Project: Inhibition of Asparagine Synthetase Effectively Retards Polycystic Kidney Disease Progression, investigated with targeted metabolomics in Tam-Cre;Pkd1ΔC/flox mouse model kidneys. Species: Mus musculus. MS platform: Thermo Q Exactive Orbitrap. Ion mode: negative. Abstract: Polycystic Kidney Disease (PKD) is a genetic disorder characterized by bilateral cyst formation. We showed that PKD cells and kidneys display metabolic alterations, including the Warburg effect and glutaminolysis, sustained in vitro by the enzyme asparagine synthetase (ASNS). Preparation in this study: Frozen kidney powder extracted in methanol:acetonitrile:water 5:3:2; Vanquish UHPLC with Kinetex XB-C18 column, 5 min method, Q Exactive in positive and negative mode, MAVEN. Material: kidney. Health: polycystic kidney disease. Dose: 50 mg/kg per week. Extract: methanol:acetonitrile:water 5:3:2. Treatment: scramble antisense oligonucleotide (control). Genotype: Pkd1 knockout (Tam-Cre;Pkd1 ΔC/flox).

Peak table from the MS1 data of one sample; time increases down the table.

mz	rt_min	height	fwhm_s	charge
573.310	3.64	6.3e4	3	-
817.624	3.64	6.2e4	2	-
130.957	3.64	5.7e4	18	-
217.854	3.65	2.7e5	10	-
342.173	3.65	1.6e5	14	-
429.213	3.65	1.5e5	2	-
214.859	3.65	1.2e5	9	-
513.365	3.65	8.1e4	4	-
138.890	3.65	6.9e4	5	-
115.950	3.65	6.2e4	6	-
271.082	3.65	5.9e4	2	-
99.926	3.65	5.3e5	6	-
329.270	3.65	3.0e5	4	-
347.094	3.65	1.1e5	8	-
401.141	3.65	9.2e4	13	-
649.435	3.65	8.3e4	3	-
221.067	3.65	6.1e4	2	-
369.267	3.65	5.8e4	11	-
156.945	3.66	5.9e5	6	-
794.547	3.66	8.6e4	6	-
669.298	3.66	7.2e4	6	-
345.282	3.66	7.1e4	4	-
116.035	3.66	6.2e4	3	-
311.982	3.66	6.1e4	3	-
380.256	3.66	1.9e5	4	-
200.986	3.66	7.5e4	6	-
451.292	3.66	5.8e4	4	-
83.025	3.67	5.2e5	1	-
160.943	3.67	1.5e5	9	-
367.270	3.67	1.4e5	6	-
591.321	3.67	9.9e4	4	-
80.917	3.68	5.3e5	6	-
78.919	3.68	5.0e5	17	-
112.955	3.68	1.9e5	7	-
160.937	3.69	3.5e5	12	-
207.106	3.69	1.4e5	16	-
309.280	3.70	5.4e5	4	1
261.098	3.70	1.1e5	4	-
132.923	3.70	7.5e4	9	-
639.575	3.70	5.8e4	2	-
100.926	3.71	7.8e4	9	-
117.926	3.71	1.1e5	9	-
223.118	3.71	6.9e4	7	-
468.289	3.71	6.8e4	6	-
87.009	3.72	5.8e5	10	-
222.121	3.72	9.9e4	5	-
459.351	3.72	5.8e4	3	-
425.185	3.72	2.9e5	6	-
367.215	3.72	1.7e5	5	-
594.376	3.72	1.7e5	4	-
248.582	3.72	1.2e5	3	-
453.271	3.72	1.1e5	3	-
97.328	3.72	7.8e4	5	-
199.098	3.72	7.3e4	6	-
285.098	3.72	7.0e4	3	-
185.046	3.72	6.7e4	10	-
227.015	3.72	6.7e4	4	-
100.934	3.73	3.4e5	10	-
366.223	3.73	3.2e5	6	-
101.024	3.73	2.1e5	5	-
217.072	3.73	1.6e5	4	-
231.124	3.73	1.1e5	4	-
233.103	3.73	9.3e4	4	-
838.433	3.73	9.0e4	8	-
677.449	3.73	8.2e4	2	-
161.100	3.73	7.2e4	3	-
407.266	3.73	6.7e4	5	-
95.952	3.73	6.5e4	7	-
144.923	3.73	6.3e4	2	-
155.002	3.73	6.2e5	4	-
285.083	3.73	2.1e5	6	-
329.288	3.73	2.0e5	4	-
289.129	3.73	9.6e4	5	-
301.129	3.73	8.4e4	5	-
597.368	3.73	5.8e4	4	-
127.077	3.73	5.7e4	4	-
159.066	3.73	5.0e5	4	-
203.056	3.73	2.2e5	4	-
535.403	3.73	2.0e5	4	-
389.326	3.73	1.9e5	4	-
97.066	3.73	1.6e5	3	-
243.087	3.73	1.1e5	4	-
245.067	3.73	1.1e5	3	-
329.161	3.73	7.5e4	4	-
85.030	3.73	6.8e4	8	-
378.294	3.73	6.7e4	4	-
215.092	3.74	4.1e5	3	-
245.103	3.74	2.8e5	4	-
701.594	3.74	2.8e5	5	-
187.061	3.74	2.2e5	4	-
449.295	3.74	2.2e5	5	-
273.098	3.74	2.2e5	4	-
377.299	3.74	1.9e5	4	-
259.119	3.74	1.9e5	3	-
273.134	3.74	1.6e5	4	-
117.933	3.74	1.4e5	1	-
346.993	3.74	1.4e5	2	-
171.066	3.74	1.3e5	4	-
247.082	3.74	1.3e5	3	-
761.534	3.74	1.2e5	5	-
73.030	3.74	1.2e5	3	-
306.197	3.74	1.2e5	5	-
227.093	3.74	1.1e5	4	-
418.299	3.74	1.0e5	3	-
217.108	3.74	1.0e5	3	-
297.244	3.74	9.6e4	3	-
866.464	3.74	9.5e4	4	-
125.900	3.74	9.4e4	2	-
127.040	3.74	8.9e4	7	-
132.030	3.74	8.8e4	2	-
237.098	3.74	8.5e4	7	-
461.349	3.74	8.4e4	2	-
113.061	3.74	7.9e4	5	-
317.124	3.74	7.8e4	5	-
345.155	3.74	7.6e4	4	-
227.041	3.74	7.5e4	4	-
165.041	3.74	7.2e4	9	-
227.202	3.74	7.1e4	20	-
169.087	3.74	6.4e4	6	-
128.035	3.74	6.1e5	1	-
117.019	3.74	5.8e5	3	-
231.087	3.74	4.8e5	3	1
132.868	3.74	4.8e5	23	-
103.004	3.74	4.3e5	4	-
473.385	3.74	4.1e5	5	1
131.035	3.74	2.6e5	6	-
902.522	3.74	2.5e5	2	1
161.046	3.74	2.3e5	3	-
103.040	3.74	2.2e5	2	-
175.061	3.74	2.1e5	4	-
121.030	3.74	1.8e5	5	-
72.993	3.74	1.8e5	2	-
257.103	3.74	1.7e5	4	-
189.077	3.74	1.7e5	3	-
136.863	3.74	1.6e5	5	-
143.071	3.74	1.5e5	5	-
203.092	3.74	1.4e5	4	-
213.077	3.74	1.3e5	3	-
102.020	3.74	1.3e5	2	-
229.108	3.74	1.2e5	3	-
229.072	3.74	1.2e5	4	-
287.114	3.74	1.2e5	4	-
259.082	3.74	1.2e5	3	-
371.138	3.74	1.1e5	6	-
133.051	3.74	1.1e5	2	-
714.508	3.74	1.1e5	2	-
215.056	3.74	1.1e5	4	-
419.320	3.74	1.0e5	2	-
713.494	3.74	9.6e4	2	-
131.071	3.74	9.1e4	2	-
392.318	3.74	9.0e4	4	-
315.145	3.74	8.5e4	3	-
723.497	3.74	8.2e4	2	-
331.140	3.74	8.2e4	4	-
271.119	3.74	8.2e4	5	-
289.093	3.74	8.0e4	4	-
159.030	3.74	7.2e4	5	-
806.583	3.74	7.0e4	3	-
145.087	3.74	6.8e4	5	-
451.291	3.74	5.9e4	3	-
782.498	3.75	5.7e5	2	1
299.099	3.75	5.0e5	9	-
747.517	3.75	4.3e5	3	-
834.529	3.75	4.3e5	2	1
788.545	3.75	4.1e5	2	1
145.051	3.75	3.9e5	4	-
788.523	3.75	3.6e5	2	1
774.545	3.75	3.4e5	2	1
75.009	3.75	3.2e5	2	-
772.529	3.75	3.0e5	2	-
922.491	3.75	2.7e5	3	1
786.529	3.75	2.6e5	2	1
201.077	3.75	2.2e5	4	-
806.498	3.75	2.1e5	2	1
874.491	3.75	2.1e5	3	1
838.560	3.75	2.0e5	2	1
140.986	3.75	1.9e5	2	-
152.986	3.75	1.6e5	4	-
786.508	3.75	1.5e5	2	1
193.028	3.75	1.4e5	2	-
876.507	3.75	1.4e5	3	1
116.035	3.75	1.3e5	1	-
87.463	3.75	1.3e5	2	-
808.514	3.75	1.3e5	2	-
885.550	3.75	1.2e5	2	1
185.082	3.75	1.2e5	5	-
168.034	3.75	1.2e5	1	-
243.124	3.75	1.1e5	3	-
856.606	3.75	1.1e5	3	1
189.040	3.75	9.6e4	2	-
837.548	3.75	9.3e4	2	-
341.197	3.75	9.3e4	26	-
241.108	3.75	8.7e4	3	-
201.040	3.75	8.7e4	10	-
306.040	3.75	8.4e4	2	-
303.109	3.75	8.1e4	5	-
90.059	3.75	7.6e4	1	-
257.139	3.75	7.4e4	4	-
889.579	3.75	7.4e4	1	-
275.114	3.75	7.3e4	4	-
216.063	3.75	7.2e4	1	-
760.513	3.75	6.9e4	5	-
561.438	3.75	6.5e4	4	-
146.046	3.75	6.5e4	2	-
84.947	3.75	6.3e4	2	-
241.217	3.75	6.2e4	10	-
219.087	3.75	6.1e4	9	-
287.150	3.75	6.1e4	4	-
822.438	3.75	6.0e4	5	-
868.608	3.75	5.1e5	2	1
746.513	3.75	4.9e5	2	-
748.529	3.75	4.3e5	2	1
840.532	3.75	2.5e5	3	1
138.971	3.75	2.4e5	4	-
389.292	3.75	2.2e5	5	1
173.082	3.75	2.1e5	4	-
770.513	3.75	2.1e5	2	1
187.098	3.75	1.8e5	4	-
820.564	3.75	1.6e5	3	1
792.531	3.75	1.5e5	2	1
702.597	3.75	1.3e5	5	-
240.077	3.75	1.2e5	5	-
124.007	3.75	1.1e5	2	-
465.307	3.75	9.8e4	3	-
736.492	3.75	9.2e4	2	-
389.331	3.75	8.3e4	5	-
85.171	3.75	8.2e4	2	-
878.591	3.75	7.6e4	3	-
712.492	3.75	7.4e4	2	-
760.492	3.75	7.1e4	2	-
210.008	3.75	6.8e4	2	-
80.280	3.75	6.3e4	2	-
82.057	3.75	6.1e4	2	-
842.592	3.76	6.3e5	2	1
840.576	3.76	4.9e5	2	1
804.577	3.76	4.6e5	3	1
814.561	3.76	2.5e5	2	1
890.592	3.76	2.5e5	2	1
892.607	3.76	2.3e5	2	1
854.592	3.76	2.2e5	2	1
828.576	3.76	2.2e5	2	1
792.576	3.76	1.9e5	2	1
306.201	3.76	1.8e5	5	-
383.317	3.76	1.8e5	2	-
617.482	3.76	1.7e5	5	-
528.273	3.76	1.6e5	3	-
96.065	3.76	1.5e5	2	-
403.325	3.76	1.5e5	4	-
579.358	3.76	1.5e5	1	1
134.047	3.76	1.3e5	4	-
794.548	3.76	1.2e5	2	-
403.289	3.76	1.2e5	3	-
618.485	3.76	1.2e5	2	-
307.194	3.76	1.1e5	5	-
90.731	3.76	1.1e5	2	-
171.048	3.76	1.0e5	9	-
800.545	3.76	8.9e4	3	-
125.900	3.76	8.6e4	6	-
876.576	3.76	8.2e4	2	-
417.322	3.76	8.0e4	5	-
96.176	3.76	7.3e4	2	-
389.274	3.76	5.7e4	4	-
687.579	3.76	1.7e5	3	1
826.560	3.76	1.7e5	3	1
524.278	3.76	1.6e5	3	1
500.278	3.76	1.2e5	4	1
848.582	3.76	8.8e4	2	1
888.576	3.76	7.0e4	1	-
576.331	3.76	6.4e4	1	-
747.566	3.76	6.2e4	3	-
450.359	3.77	7.4e5	2	1
126.965	3.77	6.5e5	26	-
80.917	3.77	5.5e5	11	-
759.566	3.77	3.1e5	4	1
411.170	3.77	1.4e5	4	-
745.550	3.77	1.1e5	5	1
582.378	3.77	9.2e4	5	-
436.343	3.77	3.8e5	2	1
422.328	3.77	1.8e5	2	1
153.869	3.77	1.7e5	2	-
554.346	3.77	1.4e5	3	1
155.866	3.77	1.2e5	1	-
123.902	3.78	1.9e5	11	-
347.003	3.78	7.2e4	2	-
221.800	3.78	5.6e4	2	-
160.936	3.78	4.1e5	2	-
234.976	3.78	3.1e5	2	-
588.331	3.78	3.1e5	1	-
568.362	3.78	2.2e5	3	1
236.971	3.78	1.1e5	2	-
217.003	3.78	1.1e5	1	-
235.974	3.78	1.0e5	2	-
290.187	3.78	6.3e4	2	-
156.991	3.78	1.5e5	4	-
119.035	3.78	1.5e5	14	-
201.113	3.78	9.6e4	4	-
315.181	3.78	6.6e4	2	-
144.923	3.78	6.3e4	3	-
215.129	3.78	6.1e4	2	-
171.103	3.79	3.3e5	2	-
612.331	3.79	3.1e5	1	1
162.931	3.79	1.6e5	1	-
229.145	3.79	8.9e4	2	-
173.118	3.79	6.8e4	2	-
242.176	3.79	1.9e5	1	-
201.893	3.79	1.8e5	1	-
185.118	3.79	1.2e5	2	-
243.160	3.79	7.6e4	1	-
239.912	3.79	6.8e4	2	-
122.970	3.80	5.5e5	1	-
96.960	3.80	4.9e5	2	-
118.924	3.80	3.2e5	2	-
416.814	3.80	2.4e5	1	-
280.866	3.80	2.1e5	1	-
418.810	3.80	2.0e5	1	-
360.839	3.80	1.8e5	1	-
240.908	3.80	1.6e5	2	-
180.941	3.80	1.4e5	1	-
279.870	3.80	1.4e5	2	-
176.949	3.80	1.2e5	2	-
436.821	3.80	9.8e4	1	-
133.014	3.80	9.7e4	4	-
318.885	3.80	9.6e4	1	-
258.918	3.80	7.6e4	1	-
438.817	3.80	7.2e4	1	-
301.907	3.80	6.8e4	1	-
290.903	3.80	6.6e4	2	-
199.134	3.80	6.1e4	2	-
278.870	3.80	6.2e5	2	-
98.972	3.80	5.1e5	2	-
277.874	3.80	4.2e5	2	-
356.848	3.80	3.7e5	2	1
88.988	3.80	2.4e5	3	-
238.912	3.80	2.1e5	2	-
281.249	3.80	1.8e5	5	-
213.150	3.80	1.7e5	1	-
592.326	3.80	1.4e5	1	-
178.945	3.80	1.4e5	2	-
96.976	3.80	1.3e5	2	-
156.997	3.80	1.3e5	2	-
484.364	3.80	1.2e5	4	1
236.916	3.80	9.8e4	2	-
429.213	3.80	8.1e4	4	-
292.899	3.80	7.5e4	2	-
311.169	3.80	7.4e4	2	-
256.922	3.80	6.6e4	1	-
285.207	3.80	6.5e4	1	-
354.852	3.81	3.1e5	2	1
199.897	3.81	2.7e5	2	-
191.020	3.81	1.0e5	5	-
204.904	3.81	7.9e4	2	-
630.341	3.81	6.8e4	1	-
578.219	3.81	5.8e4	2	-
346.056	3.81	5.7e4	4	-
132.900	3.81	2.2e5	8	-
172.958	3.81	1.7e5	18	-
143.108	3.81	9.8e4	2	-
147.947	3.81	7.0e4	12	-
157.123	3.82	3.7e5	2	1
279.233	3.82	2.8e5	2	1
274.879	3.82	2.0e5	4	-
482.349	3.82	1.8e5	3	1
164.896	3.82	1.4e5	14	-
197.901	3.82	1.3e5	2	-
234.872	3.82	1.2e5	18	-
352.856	3.82	1.1e5	2	-
575.104	3.82	6.1e4	3	-
468.333	3.82	6.0e4	2	-
162.893	3.82	2.8e5	8	-
160.893	3.82	1.8e5	26	-
156.895	3.82	1.6e5	36	-
161.894	3.82	1.1e5	35	-
866.555	3.82	8.4e4	4	-
135.895	3.82	5.1e5	6	-
159.894	3.82	1.8e5	35	-
237.871	3.82	1.3e5	18	-
158.893	3.82	1.2e5	8	-
236.870	3.82	8.2e4	18	-
818.556	3.82	5.9e4	5	1
255.197	3.82	5.8e4	2	-
171.139	3.83	3.1e5	2	1
238.870	3.83	1.5e5	18	-
608.357	3.83	4.5e5	1	1
588.331	3.83	2.6e5	2	1
564.331	3.83	2.6e5	2	1
240.871	3.83	2.2e5	18	-
580.326	3.83	1.7e5	2	1
604.326	3.83	1.6e5	2	1
552.331	3.83	1.4e5	2	1
239.871	3.83	7.8e4	18	-
846.586	3.83	6.6e4	4	-
342.247	3.83	5.7e4	5	-
195.906	3.84	6.8e5	2	-
632.357	3.84	8.0e4	1	-
242.873	3.84	7.4e4	18	-
271.228	3.84	7.0e4	3	-
634.373	3.84	4.5e5	1	1
378.241	3.84	1.9e5	2	1
339.003	3.84	1.3e5	7	1
299.044	3.84	6.3e4	14	-
